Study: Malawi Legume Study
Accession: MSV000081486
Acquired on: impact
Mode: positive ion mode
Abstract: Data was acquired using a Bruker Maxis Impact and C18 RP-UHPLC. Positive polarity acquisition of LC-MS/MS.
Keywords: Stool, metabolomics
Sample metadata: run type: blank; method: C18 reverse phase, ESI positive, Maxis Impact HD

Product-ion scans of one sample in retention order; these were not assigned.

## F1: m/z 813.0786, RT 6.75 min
m/z:
813.076,809.043,804.576,794.159,705.045,508.875,389.259,297.298,264.267,233.177,184.882,184.074,175.136,151.104,145.935,118.092,117.089,95.021
rel. int.:
999,358,434,348,348,380,348,358,923,358,369,500,467,337,337,337,532,369

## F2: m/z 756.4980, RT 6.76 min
m/z:
756.496,754.951,754.516,754.335,754.016,745.998,733.979,566.951,413.150,338.107,258.174,229.143,203.129,200.122,157.126,101.095,87.045,81.034
rel. int.:
999,25,258,24,304,23,36,28,23,40,24,40,28,34,24,25,269,32

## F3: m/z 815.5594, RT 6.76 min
m/z:
815.562,813.576,813.096,794.509,711.112,463.266,306.940,264.266,244.041,233.188,226.948,215.149,204.152,186.123,184.070,175.132,117.089,87.042
rel. int.:
999,78,105,45,51,43,43,88,43,67,41,46,41,41,50,57,83,48

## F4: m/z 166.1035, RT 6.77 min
m/z:
151.011,149.106,149.082,148.086,127.088,125.108,125.075,125.042,124.086,124.050,123.089,107.058,98.944,83.061
rel. int.:
54,29,23,100,22,22,67,22,999,58,39,79,24,36

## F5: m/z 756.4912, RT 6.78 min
m/z:
756.497,754.520,754.426,754.246,754.025,753.962,750.607,727.973,417.246,374.260,346.788,261.170,255.158,200.120,175.136,145.099,87.044,81.030
rel. int.:
999,417,33,25,347,35,25,24,29,33,24,24,27,34,39,26,226,33

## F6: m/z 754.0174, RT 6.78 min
m/z:
754.015,752.047,751.512,743.470,742.035,733.994,733.494,695.979,688.651,414.019,409.209,338.108,203.129,175.132,158.964,139.070,87.044,81.030
rel. int.:
999,285,129,93,88,162,107,91,91,93,80,93,206,110,148,82,991,82

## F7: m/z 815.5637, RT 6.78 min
m/z:
815.561,813.934,813.584,813.078,792.476,766.481,739.500,563.374,540.904,418.287,400.250,398.270,331.725,296.133,184.074,147.012,117.093,98.985
rel. int.:
999,77,201,200,60,54,54,54,55,58,57,71,54,61,108,55,171,63

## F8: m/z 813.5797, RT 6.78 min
m/z:
813.577,811.134,792.034,719.347,670.608,645.616,643.599,603.601,545.393,494.972,413.148,382.916,287.196,266.273,252.263,233.166,215.146,117.091
rel. int.:
591,229,125,129,133,125,133,133,133,125,133,125,150,121,208,191,129,999

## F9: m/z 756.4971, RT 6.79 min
m/z:
756.494,754.519,754.445,754.297,754.021,753.550,749.823,733.991,733.487,725.765,413.186,399.248,345.724,337.108,229.136,200.122,184.077,87.044
rel. int.:
999,246,51,20,406,27,23,31,96,19,19,28,20,21,24,68,32,223

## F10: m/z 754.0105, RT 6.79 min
m/z:
754.020,752.046,751.543,750.535,733.996,733.488,722.032,681.969,655.967,341.189,337.099,241.112,229.141,200.125,162.999,157.125,145.079,87.045
rel. int.:
999,138,247,76,74,185,64,66,64,78,132,66,187,134,60,70,64,417

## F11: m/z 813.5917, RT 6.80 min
m/z:
813.597,812.083,811.099,810.534,734.457,675.009,632.653,462.859,429.287,418.290,296.892,264.269,244.169,186.123,185.995,177.150,175.130,117.092
rel. int.:
999,305,527,370,287,351,287,388,268,268,259,361,287,287,351,259,259,916

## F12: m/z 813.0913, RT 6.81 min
m/z:
813.092,810.612,806.061,804.548,794.704,794.584,727.988,645.263,575.519,386.792,377.249,342.784,331.251,302.710,215.145,204.160,186.127,117.091
rel. int.:
999,387,200,225,206,225,219,187,244,200,206,206,319,250,524,187,319,450
